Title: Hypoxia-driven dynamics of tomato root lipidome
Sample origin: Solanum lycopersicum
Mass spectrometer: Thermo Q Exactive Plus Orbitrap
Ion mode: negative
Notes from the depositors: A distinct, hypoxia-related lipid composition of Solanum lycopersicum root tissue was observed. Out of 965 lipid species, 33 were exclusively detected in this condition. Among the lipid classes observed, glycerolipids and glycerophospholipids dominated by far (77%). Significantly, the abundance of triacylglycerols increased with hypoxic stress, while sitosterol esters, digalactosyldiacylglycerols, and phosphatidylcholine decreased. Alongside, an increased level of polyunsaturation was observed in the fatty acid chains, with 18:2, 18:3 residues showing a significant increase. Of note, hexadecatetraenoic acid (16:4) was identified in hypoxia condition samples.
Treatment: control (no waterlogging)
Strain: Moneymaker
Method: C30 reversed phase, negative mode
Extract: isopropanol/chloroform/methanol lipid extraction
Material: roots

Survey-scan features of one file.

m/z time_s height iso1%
100.9246 325 5.9e5 -
475.2855 325 1.1e5 34
610.9505 325 8.6e4 -
159.9817 325 8.3e4 -
144.9150 325 8.3e4 -
132.9273 328 7.7e4 -
484.9544 328 5.7e4 -
158.9085 329 1.7e5 -
429.1951 329 1.3e5 -
498.9702 329 8.2e4 -
260.9052 329 5.8e4 -
158.9677 331 2.3e5 -
375.2756 331 2.0e5 -
158.9689 331 1.8e5 -
116.9238 331 1.3e5 -
385.2324 331 1.2e5 -
428.1874 331 1.1e5 -
112.9805 331 1.1e5 -
100.9287 331 7.1e4 -
279.2331 333 2.6e5 26
112.9802 334 1.2e5 -
325.2387 334 1.1e5 -
248.9604 334 7.1e4 -
612.9477 334 6.2e4 -
374.2357 336 2.0e5 -
151.9879 336 1.1e5 -
313.2389 339 1.2e5 20
116.8871 339 8.7e4 -
197.9506 342 2.2e5 -
115.9604 342 1.9e5 -
386.1406 342 1.9e5 24
341.1427 342 1.5e5 -
249.9782 342 1.4e5 -
115.9154 344 2.2e5 -
115.9156 344 1.9e5 -
116.9237 344 1.3e5 -
112.9886 344 1.3e5 -
144.9166 344 1.3e5 -
120.9213 344 5.9e4 -
112.9458 345 1.2e5 -
411.2479 347 3.4e5 27
265.1446 347 1.3e5 -
144.9164 347 1.2e5 -
408.3351 347 1.1e5 -
419.2379 348 7.6e4 -
487.2252 350 9.9e4 -
112.9888 350 9.9e4 -
116.9688 350 9.2e4 -
533.2152 350 5.8e4 -
473.2845 351 1.6e5 35
132.9284 351 6.5e4 -
341.2699 351 6.2e4 -
433.3173 353 6.0e4 -
228.9056 359 8.2e4 -
118.9315 361 1.6e5 -
144.8659 361 1.2e5 -
130.9278 362 5.4e5 -
115.8791 362 2.0e5 -
561.3522 362 1.9e5 55
301.9042 362 1.3e5 -
116.8858 362 1.1e5 -
193.9309 362 9.3e4 -
195.9237 362 5.7e4 -
144.9281 363 1.2e5 -
448.1562 363 1.0e5 -
665.3577 365 9.6e4 -
163.8964 365 7.0e4 -
293.8700 368 1.3e5 -
145.0397 368 5.8e4 -
144.9162 370 1.1e5 -
179.8915 370 7.5e4 -
626.9637 370 6.6e4 -
115.9148 371 1.8e5 -
148.9380 371 1.3e5 -
128.9273 373 1.9e5 -
115.9605 373 1.8e5 -
517.3325 373 8.7e4 -
116.9690 375 8.3e4 -
193.9318 375 7.3e4 -
358.8265 375 6.2e4 -
116.9314 376 1.0e5 -
112.9895 376 9.5e4 -
685.4412 376 6.4e4 -
115.8796 378 1.9e5 -
287.9038 378 9.9e4 -
115.9152 379 2.1e5 -
116.9231 379 1.2e5 -
377.2733 379 1.0e5 -
419.8756 379 7.9e4 -
112.9976 379 6.0e4 -
100.9246 381 5.7e5 -
459.2909 381 5.2e5 31
471.3330 381 6.0e4 -
244.8487 384 1.7e5 -
599.3682 384 9.7e4 41
341.3064 386 5.8e4 -
405.2684 386 5.6e4 -
213.9183 387 9.3e4 -
127.0389 387 7.7e4 -
132.9170 387 6.5e4 -
417.8760 389 5.1e5 41
299.2595 389 2.4e5 -
115.9153 389 2.2e5 -
115.9157 389 1.8e5 -
197.8560 389 1.5e5 -
116.9238 389 1.4e5 -
144.9786 389 1.1e5 -
335.9123 389 1.0e5 -
415.8817 389 8.6e4 -
100.9246 390 6.1e5 -
130.9278 390 5.0e5 -
257.9086 390 1.8e5 -
307.9044 392 7.6e4 -
144.9804 392 7.0e4 -
401.8810 394 1.0e5 -
116.8855 394 9.5e4 -
624.9665 394 5.6e4 -
372.3121 395 8.3e4 -
591.0057 395 6.0e4 -
367.1917 397 2.8e5 32
113.0229 397 2.3e5 -
115.9593 397 2.1e5 -
159.0385 397 2.0e5 -
112.9875 397 1.1e5 -
116.9314 397 9.8e4 -
603.2364 397 8.2e4 -
112.9883 398 1.6e5 -
144.9287 398 1.2e5 -
401.2635 398 1.1e5 -
158.9655 398 1.0e5 -
402.1609 398 8.6e4 -
159.9817 398 7.7e4 -
501.3144 400 4.5e5 33
384.1614 400 7.8e4 -
115.8786 401 2.0e5 -
112.9451 401 1.6e5 -
562.3556 401 9.8e4 -
468.1437 401 7.3e4 -
132.8724 401 6.1e4 -
119.9334 401 5.9e4 -
115.9265 403 6.9e4 -
193.0375 405 1.0e5 -
597.1890 405 6.4e4 -
158.9676 406 2.6e5 -
575.3384 406 1.7e5 -
485.3487 406 1.5e5 -
112.9801 406 1.4e5 -
113.0241 406 8.6e4 -
689.3159 406 6.9e4 -
559.3371 406 6.1e4 -
514.1334 408 4.4e5 35
255.2331 408 3.4e5 19
381.2803 408 2.6e5 39
115.9152 408 1.9e5 -
301.2388 408 1.8e5 21
353.1641 408 1.4e5 -
371.1533 408 1.2e5 -
383.2595 408 1.1e5 26
294.9505 408 8.6e4 -
100.9287 408 6.0e4 -
248.9605 409 2.5e5 -
398.1616 409 1.5e5 -
280.8985 409 1.1e5 -
193.9309 409 9.0e4 -
162.9303 409 6.6e4 -
127.0387 409 6.5e4 -
433.2532 411 2.1e5 37
501.2410 413 2.5e5 29
547.2308 413 1.8e5 42
144.9162 413 1.0e5 -
159.9818 414 6.9e4 -
132.9274 416 6.4e4 -
176.9125 419 1.7e5 -
115.9603 421 1.9e5 -
115.9153 422 1.8e5 -
116.9237 424 1.3e5 -
540.1491 425 1.3e5 44
112.9807 425 1.3e5 -
424.1775 425 6.0e4 -
647.3895 427 5.2e5 41
715.3766 427 3.9e5 43
761.3666 427 3.5e5 56
281.2488 427 2.2e5 16
327.2545 427 1.1e5 -
333.2803 427 9.8e4 19
413.2636 429 1.8e5 29
148.9380 429 1.2e5 -
100.9246 433 6.2e5 -
515.3197 433 3.6e5 26
423.2481 433 1.5e5 40
561.3105 433 9.0e4 -
132.9273 433 6.1e4 -
112.9977 435 5.9e4 -
499.3644 436 5.8e5 32
116.9237 438 1.4e5 -
335.9125 438 6.4e4 -
508.3410 440 1.6e5 27
260.9052 443 6.3e4 -
305.8970 443 5.9e4 -
100.9245 444 6.3e5 -
144.9277 444 1.2e5 -
116.9313 444 1.2e5 -
144.9791 444 1.1e5 -
116.8871 444 8.7e4 -
132.9274 444 7.5e4 -
132.9714 444 6.7e4 -
507.2900 446 4.0e5 25
159.0400 446 1.7e5 -
667.2728 446 9.4e4 49
130.9278 449 4.8e5 -
117.9238 449 2.9e5 -
112.9882 449 1.3e5 -
525.3798 449 8.6e4 -
159.9817 449 7.0e4 -
414.1718 451 1.4e5 31
369.1740 451 1.1e5 26
703.5054 451 8.5e4 -
621.2829 451 5.9e4 -
592.2913 452 2.0e5 -
377.2732 452 1.1e5 -
115.9153 454 2.0e5 -
112.9801 454 1.5e5 -
638.2803 454 1.4e5 -
113.0230 456 2.4e5 -
548.3465 456 1.4e5 -
115.9602 457 2.1e5 -
158.9678 457 2.0e5 -
159.0388 457 1.8e5 -
116.9232 457 1.2e5 -
117.0544 457 7.9e4 -
158.9689 459 1.9e5 -
403.3067 459 1.8e5 -
540.3496 459 1.5e5 49
507.3116 459 1.4e5 -
112.9881 459 1.4e5 -
144.9587 459 1.3e5 -
127.0388 459 7.9e4 -
159.9817 459 6.5e4 -
591.2878 460 5.1e5 -
547.3432 460 3.4e5 -
457.2258 460 6.7e4 -
637.2778 462 3.2e5 -
163.0325 462 2.8e5 -
144.9161 463 1.1e5 -
116.8871 463 9.9e4 -
144.8670 463 9.5e4 -
341.2698 463 6.0e4 -
116.9237 467 1.4e5 -
144.9795 467 1.1e5 -
603.3634 467 9.9e4 -
533.3054 468 5.8e4 -
115.9153 470 1.8e5 -
487.3003 471 3.0e5 32
115.9227 471 2.0e5 -
513.3797 471 1.4e5 41
561.3796 471 1.2e5 -
605.4067 471 1.2e5 -
113.0234 473 2.2e5 -
642.3476 473 1.8e5 33
515.2561 473 1.3e5 39
447.2687 473 1.2e5 -
641.4277 473 9.7e4 58
482.3640 473 8.8e4 44
561.2460 473 7.1e4 40
264.1970 473 6.2e4 -
628.2952 473 5.7e4 -
525.3158 475 1.2e5 36
112.9898 476 6.9e4 -
132.9272 478 7.0e4 -
112.9975 478 6.4e4 -
115.8785 479 2.1e5 -
116.8858 479 1.2e5 -
144.9283 479 1.2e5 -
415.8816 479 7.4e4 -
132.8727 479 6.4e4 -
158.9688 482 2.1e5 -
112.9804 482 1.6e5 -
148.9380 482 1.3e5 -
132.9719 482 5.6e4 -
363.2908 484 2.6e5 27
112.9805 484 1.7e5 -
112.9461 484 1.7e5 -
158.9108 484 1.5e5 -
317.2851 484 1.5e5 -
646.3985 484 5.9e4 -
318.2885 484 5.7e4 -
116.9238 486 1.4e5 -
113.0236 487 2.3e5 -
427.2789 487 8.5e4 -
132.9169 487 5.9e4 -
691.4004 490 8.0e4 59
645.3949 492 1.2e5 -
627.4483 492 1.1e5 -
605.4066 494 2.4e5 40
115.9405 494 1.1e5 -
127.0389 494 7.7e4 -
112.9884 495 1.6e5 -
655.4433 497 3.5e5 47
159.9818 497 7.2e4 -
100.9246 500 5.7e5 -
491.3205 500 3.1e5 30
547.3432 500 2.3e5 45
113.0228 500 1.7e5 -
144.9163 500 1.1e5 -
213.9184 500 7.6e4 -
527.3955 500 7.3e4 -
115.8790 505 2.0e5 -
522.3568 505 1.2e5 -
842.5557 508 8.7e4 51
112.9897 508 7.4e4 -
513.3800 511 1.3e5 36
541.3474 511 8.5e4 -
485.3431 511 7.3e4 -
101.9227 513 2.2e5 -
641.4638 516 1.6e5 40
840.5404 516 7.6e4 -
112.9976 516 7.3e4 -
112.9451 517 1.5e5 -
327.2908 517 1.1e5 -
729.1782 517 7.1e4 -
754.5042 517 6.9e4 -
100.9246 519 5.4e5 -
669.4591 521 6.4e5 46
115.9149 521 1.7e5 -
158.9684 521 1.5e5 -
160.8916 522 1.1e5 -
113.0235 524 1.9e5 -
667.4317 524 6.4e4 -
257.9085 525 1.4e5 -
158.8921 527 6.6e4 -
115.9151 530 3.0e5 -
338.8579 530 1.9e5 15
116.8860 530 1.6e5 -
461.2848 530 6.3e4 -
161.9176 530 6.0e4 -
131.9145 532 5.0e5 -
260.8992 532 4.3e5 -
115.8786 532 2.9e5 -
542.1648 532 2.7e5 38
158.9675 532 2.3e5 -
280.8985 532 1.9e5 -
144.9163 532 1.5e5 -
144.8654 532 1.5e5 -
242.9057 532 1.2e5 -
164.8946 532 9.0e4 -
119.9334 532 8.9e4 -
132.8724 532 8.5e4 -
100.9287 532 8.1e4 -
485.3429 532 7.0e4 -
127.0389 532 6.8e4 -
115.9072 532 6.6e4 -
196.8540 532 5.9e4 -
415.2792 533 6.0e5 27
219.8783 533 4.7e5 -
118.9351 533 3.4e5 -
334.8549 533 3.3e5 -
115.9594 533 2.9e5 11
115.9156 533 2.7e5 -
162.8925 533 2.0e5 -
188.8870 533 1.9e5 -
332.8551 533 1.6e5 -
162.9302 533 1.3e5 -
161.8931 533 9.9e4 -
158.8921 533 8.3e4 -
337.8562 533 7.0e4 -
193.9309 533 6.7e4 -
261.8994 533 6.4e4 -
243.8241 533 6.2e4 -
294.9505 533 6.0e4 -
198.8805 533 5.7e4 -
146.8975 533 5.7e4 -
244.8230 533 5.6e4 -
220.8772 535 5.5e5 -
226.9782 535 4.0e5 -
224.8800 535 2.9e5 -
190.8877 535 2.8e5 -
333.8562 535 2.7e5 -
202.8569 535 2.6e5 -
330.8572 535 2.0e5 -
160.9901 535 1.8e5 -
160.8917 535 1.8e5 -
144.9782 535 1.6e5 -
312.8365 535 1.5e5 -
575.2626 535 1.3e5 57
314.8620 535 8.6e4 -
426.1931 535 7.9e4 -
142.9794 535 7.6e4 -
316.8603 535 7.2e4 -
187.9260 535 7.0e4 -
161.9343 535 6.6e4 -
319.8614 535 6.4e4 -
322.8629 535 5.8e4 -
461.1450 535 5.8e4 -
118.9255 536 6.6e5 -
128.9273 536 5.1e5 -
198.8638 536 4.5e5 -
102.9306 536 4.0e5 -
160.9783 536 3.8e5 -
160.9345 536 3.4e5 -
115.9237 536 2.9e5 -
